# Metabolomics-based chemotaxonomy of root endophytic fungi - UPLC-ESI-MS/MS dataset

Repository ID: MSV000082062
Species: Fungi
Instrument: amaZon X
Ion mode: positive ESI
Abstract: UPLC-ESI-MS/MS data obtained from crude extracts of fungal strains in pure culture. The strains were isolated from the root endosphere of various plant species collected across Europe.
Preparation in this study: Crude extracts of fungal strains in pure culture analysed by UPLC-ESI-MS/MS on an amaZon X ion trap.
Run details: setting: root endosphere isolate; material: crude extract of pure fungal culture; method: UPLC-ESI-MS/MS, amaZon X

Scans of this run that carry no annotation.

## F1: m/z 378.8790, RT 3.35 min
359.0165 100
253.2059 50
252.1665 49
295.0809 31
250.9969 26
361.1640 22
359.9776 22
344.3672 20
145.0953 20
339.2405 20
171.1333 19
147.0890 17
132.9593 17
334.1224 15
303.3401 15
197.1461 14
307.9907 13
177.2089 12
172.2079 12
311.3031 12
159.0120 12
312.9595 12
175.2091 10
255.2405 10
281.1780 10
343.1004 10
168.9906 9
342.1461 9

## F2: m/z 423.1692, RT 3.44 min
404.0180 100
349.8968 77
407.1780 71
385.9699 62
340.1495 56
386.9905 47
283.1354 46
389.1375 43
335.9072 38
403.2920 36
400.7112 36
228.1157 36
239.0844 35
221.9907 33
352.0530 32
366.0220 32
400.1753 32
404.8969 29
205.0529 29
248.9593 27
393.1802 25
395.9908 24
310.2406 22
406.3371 22
346.1467 21
379.0861 20
298.1465 20
378.0529 19

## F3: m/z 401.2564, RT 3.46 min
145.0409 100
133.0145 95
188.9915 89
399.2124 77
313.1587 66
206.9715 57
384.0810 52
383.1900 47
215.1443 46
384.7092 42
374.1470 40
201.1472 39
296.0530 36
237.9907 35
357.0581 35
240.8968 32
251.1101 29
339.0586 29
295.1511 28
312.7721 28
145.9908 27
353.3967 23
233.0889 22
176.9283 22
171.0725 22
314.3346 22
385.0762 21
258.8656 21

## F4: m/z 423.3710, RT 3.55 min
404.0142 100
377.0746 82
384.3021 82
334.1364 79
405.0098 78
386.1645 67
394.9286 61
323.0614 59
387.8347 59
376.1791 54
379.0220 52
406.2289 49
292.8344 38
385.1778 37
411.6762 36
359.2404 34
341.1155 32
405.4980 30
321.8346 30
380.4409 30
331.9594 30
362.0573 26
172.2054 25
382.0843 25
297.1909 22
273.9285 22
395.9341 21
281.1779 21

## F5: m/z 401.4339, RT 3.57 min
385.0406 100
133.0226 83
145.0583 64
357.2216 56
251.0479 51
295.1137 48
367.1574 39
177.1528 38
313.1481 35
215.1116 32
340.0440 32
383.2007 31
189.0150 27
194.9905 24
384.0030 21
233.1722 20
310.0560 20
118.9480 17
296.1565 16
196.0218 16
333.3734 16
145.8970 15
229.1466 15
213.9905 15
295.2485 14
162.8964 13
335.2094 13
283.0361 13

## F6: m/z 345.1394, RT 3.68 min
313.0361 100
314.0287 16
169.0392 11
327.0000 4
327.1819 3
199.1013 3
328.2758 2

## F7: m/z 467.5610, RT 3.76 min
423.1632 100
335.0615 37
405.1382 29
430.0896 25
425.9932 25
411.7406 23
379.1432 22
284.9769 20
306.9280 20
448.1196 17
448.9758 17
268.1374 16
449.2463 15
368.3344 14
426.2498 14
352.9589 14
333.9281 14
380.1160 14
450.0824 14
317.0536 14
169.1514 13
449.8658 13
419.9281 13
334.1545 12
336.0701 12
380.9592 12
435.1077 11
213.7740 10

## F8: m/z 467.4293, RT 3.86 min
423.1784 100
448.1440 76
449.0174 46
334.0931 18
424.1784 17
303.0848 17
339.0320 17
335.0107 16
406.0635 16
430.9822 15
192.9709 15
378.9613 15
445.1170 14
366.1443 14
420.1259 14
405.0573 13
451.0880 11
449.3753 10
436.7728 10
330.9626 10
439.0530 10
286.8029 9
255.0531 9
441.1793 9
273.1782 9
287.0900 8
299.9593 8
365.7107 7

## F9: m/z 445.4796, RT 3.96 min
133.0253 100
339.1271 93
215.0088 74
401.1479 73
239.0667 71
251.1298 51
294.9947 43
357.1692 36
428.1371 35
189.0726 34
427.0142 32
145.0631 29
177.0566 28
207.0243 27
195.1233 23
383.1788 20
311.9904 20
427.2427 18
127.1547 17
283.0449 16
401.2976 15
405.8849 15
220.0009 13
232.9727 12
252.0939 12
303.1763 11
427.5218 11
400.1509 11

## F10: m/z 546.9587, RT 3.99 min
528.0800 100
483.1686 98
285.0350 43
410.9275 38
528.9889 37
527.2239 36
545.0880 36
484.1779 32
488.1044 31
431.1474 30
503.0075 30
452.9059 27
529.1799 27
313.9417 27
312.9008 27
485.1278 26
487.0839 23
493.9748 22
513.9596 22
530.8645 21
500.0146 20
233.0003 20
419.7758 19
475.2579 19
454.1088 19
315.0677 19
403.1472 19
342.8554 18

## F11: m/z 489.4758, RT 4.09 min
445.2015 100
177.0188 82
401.2543 49
239.0997 44
383.1812 41
215.0418 37
295.1202 37
251.0744 28
339.1232 28
471.1655 26
188.9850 25
207.1267 23
427.1090 15
357.0337 15
470.0480 14
456.0219 12
313.1158 12
471.9704 12
283.1016 11
220.7769 11
145.0428 11
259.0552 11
446.1780 11
467.2130 11
232.9946 10
448.3970 10
374.8656 9
171.0499 9

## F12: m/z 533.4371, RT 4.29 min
489.2472 100
215.0667 83
283.0965 67
284.9884 55
177.0225 45
515.1924 37
445.1376 35
383.1475 33
295.1046 31
189.0541 31
339.1305 30
239.0739 28
221.0413 22
427.2019 20
401.1974 20
471.2384 17
516.2241 15
207.1596 15
195.0776 14
259.0393 14
490.1510 13
446.2854 12
218.9771 12
265.2016 11
333.2094 11
485.3360 10
240.1382 10
313.2060 9

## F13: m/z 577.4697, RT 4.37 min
533.2493 100
489.2106 95
221.1020 81
283.1469 50
427.2799 36
189.1874 35
559.2477 33
295.0612 28
383.1641 28
177.0283 24
401.1963 22
426.7731 20
259.0970 19
239.0143 19
215.0490 17
265.2032 17
445.1971 17
339.0749 17
214.7969 17
283.8981 17
532.2350 15
542.4594 14
251.0050 14
531.8656 14
541.6469 13
446.3036 12
171.1823 12
327.0825 12

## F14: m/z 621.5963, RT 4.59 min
533.2610 100
283.1811 69
239.1346 69
383.1306 68
189.0059 56
577.0817 53
489.2016 51
577.3317 46
371.2234 43
215.0871 39
339.1114 37
427.2685 34
176.9272 31
454.8356 28
340.0837 28
327.2180 28
276.8663 27
216.2368 27
178.0885 25
517.1720 25
471.1699 24
195.0232 23
374.1786 22
579.3030 21
603.8163 20
425.0531 20
576.8109 19
515.1000 19

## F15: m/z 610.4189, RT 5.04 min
551.9340 100
552.9810 43
570.0845 31
493.9606 16
591.9102 14
592.9805 14
577.9401 12
591.0103 11
594.0345 8
495.0070 7
592.1547 7
553.9303 7
307.0505 6
481.1921 6
396.0483 6
565.9570 5
592.3889 5
455.0527 5
523.9665 5
519.9809 4
572.7740 4
568.0433 4
573.9794 4
535.1327 4
522.0327 4
541.0947 3
551.0383 3
515.0939 3

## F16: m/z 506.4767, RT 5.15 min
476.1262 100
489.1887 29
477.0846 24
313.0322 8
458.1298 7
490.1701 7
278.0641 6
478.1506 5
498.7101 5
487.1250 4
488.0925 4
475.2156 3
440.0822 3
309.0938 3
326.1284 2

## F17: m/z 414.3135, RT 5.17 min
250.9553 100
251.9570 15
371.0185 13
396.0500 9
384.0019 8
412.3687 6
341.0255 4
397.1064 3
398.0820 3
395.2613 3
395.0612 3
235.9281 2
355.1039 2
387.0638 2
385.9810 2
379.0197 2
394.8349 2
177.0890 2
234.9032 2
290.7623 2

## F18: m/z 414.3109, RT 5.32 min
396.2095 100
369.1757 80
398.0232 46
395.1722 40
397.0538 40
378.0120 38
370.1732 37
271.1835 32
396.7770 31
386.0840 30
368.0894 27
387.1134 26
251.0124 26
398.9757 26
235.9478 24
278.9914 24
392.9906 24
207.1225 23
361.2224 23
198.8968 22
337.1416 22
385.3305 22
352.0563 22
368.2580 20
315.0720 19
301.0816 18
350.0484 18
327.0802 18

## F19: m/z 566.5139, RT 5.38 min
530.1706 100
548.2035 72
531.2131 40
512.1865 36
513.2405 24
292.0109 22
548.5652 13
529.4816 12
293.1224 12
549.1843 11
547.6243 10
276.0910 9
310.0600 8
274.0737 8
547.2085 8
511.6505 7
530.6992 7
548.8167 6
275.0786 6
529.0493 6
512.7010 5
294.0496 5
493.9223 4
511.3700 4
550.2560 4
549.9827 3
429.2105 3
272.9782 3

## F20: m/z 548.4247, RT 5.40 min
530.1769 100
292.0685 40
512.1389 38
531.2045 27
533.2272 27
274.0568 19
529.2905 12
529.6425 11
276.0476 10
310.1833 9
511.5282 8
511.7374 6
494.0781 6
511.2411 6
513.0856 5
532.1135 5
221.0368 5
275.0654 5
512.8459 5
510.7560 4
417.1916 4
272.0170 4
277.0990 3
530.6160 3
495.2332 3
293.0841 3
528.9036 3
376.0530 3

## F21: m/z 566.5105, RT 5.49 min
548.1864 100
530.1127 91
529.1672 46
531.1362 44
512.0820 38
549.1621 34
546.9773 30
513.1703 26
547.2791 23
529.5923 21
292.0956 19
274.0272 17
530.2447 16
549.9498 16
548.6793 15
522.1373 13
417.1364 12
547.6232 12
531.3682 12
511.0959 12
276.0444 11
524.6237 10
540.0900 10
532.2786 9
511.7694 9
512.7903 9
431.0501 8
294.0522 8

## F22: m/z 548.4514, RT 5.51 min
533.2152 100
530.1323 45
531.0322 36
488.9510 22
529.0923 13
531.8945 11
292.0502 9
512.0863 9
312.9854 8
490.1404 8
507.0010 8
511.2792 7
513.0942 7
188.8675 6
512.9017 6
531.2719 6
532.7704 5
477.0232 5
501.0560 5
456.0246 4
502.0802 4
276.9363 4
462.0000 4
177.0824 4
276.1723 4
521.1065 4
460.1714 4
328.7720 3

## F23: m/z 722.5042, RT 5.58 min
576.3174 100
414.2762 26
704.3808 23
577.2740 15
720.4548 14
578.3179 13
380.2321 11
705.4366 11
704.9897 10
398.3301 9
703.7741 9
703.2828 8
396.2217 7
658.9151 7
415.2927 6
600.5220 5
574.3820 5
684.9279 5
575.2991 5
686.9102 5
649.2415 4
676.0471 4
704.0508 4
686.2054 4
691.1467 4
416.2870 4
562.2567 4
437.0545 4

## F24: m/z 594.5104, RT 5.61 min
577.2217 100
578.2482 25
308.9652 15
575.1721 8
579.1632 6
558.1222 4
325.0117 4
576.0822 3
489.4086 3
314.0687 3
486.1157 3
533.2745 3
283.2239 2
557.1799 2
536.1791 2
328.0629 2
309.9158 2
511.1454 2
577.8420 2

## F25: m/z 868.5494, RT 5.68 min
850.5008 100
851.4256 44
722.4110 38
866.4255 38
723.3526 16
414.2538 10
852.4402 10
378.3660 10
720.4801 9
849.2982 8
412.2104 7
724.4020 7
396.2313 7
848.9798 7
817.4600 7
851.6685 6
398.3358 6
721.3293 6
704.4058 6
426.3009 5
849.8608 5
416.3782 5
821.3069 4
744.8898 4
395.2407 4
394.2435 4
830.0018 3
703.6780 3

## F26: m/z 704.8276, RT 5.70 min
558.3491 100
559.3077 53
685.1824 24
560.3040 22
669.9707 19
396.2943 17
628.9794 12
686.2368 11
620.0159 10
670.2789 9
660.2728 9
687.1029 9
687.9870 9
617.0947 9
686.7332 8
643.0981 8
685.8557 8
663.0219 8
417.8969 7
615.0475 7
488.7447 7
397.2265 7
600.7516 7
562.3673 6
675.0219 6
514.0427 6
696.5561 6
659.2727 6

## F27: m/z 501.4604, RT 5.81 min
441.2231 100
442.2372 29
285.0710 12
443.2208 9

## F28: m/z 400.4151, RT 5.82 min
382.1224 100
383.1524 30
328.0905 21
311.1058 13
364.0873 12
398.2915 12
365.1196 12
358.0763 8
354.1413 7
293.0819 6
366.0813 5
370.0831 5
384.1760 5
355.1235 5
329.1524 5
340.1024 4
173.0176 4
357.0981 4
225.0996 4
356.1687 4
269.0552 3
336.1289 3
314.1448 3
337.1423 3
310.1622 3
339.1331 3
284.7428 3
296.0762 3

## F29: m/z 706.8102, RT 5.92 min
560.3887 100
561.3447 42
398.3193 39
399.3316 11
380.4015 9
562.4161 7
400.3793 2
588.4510 2
426.2462 2

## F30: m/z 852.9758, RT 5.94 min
706.3868 100
707.3930 66
398.2988 29
708.3892 11
399.2892 10
380.3425 7
561.3651 4
560.2614 4
381.3030 3
708.5547 2
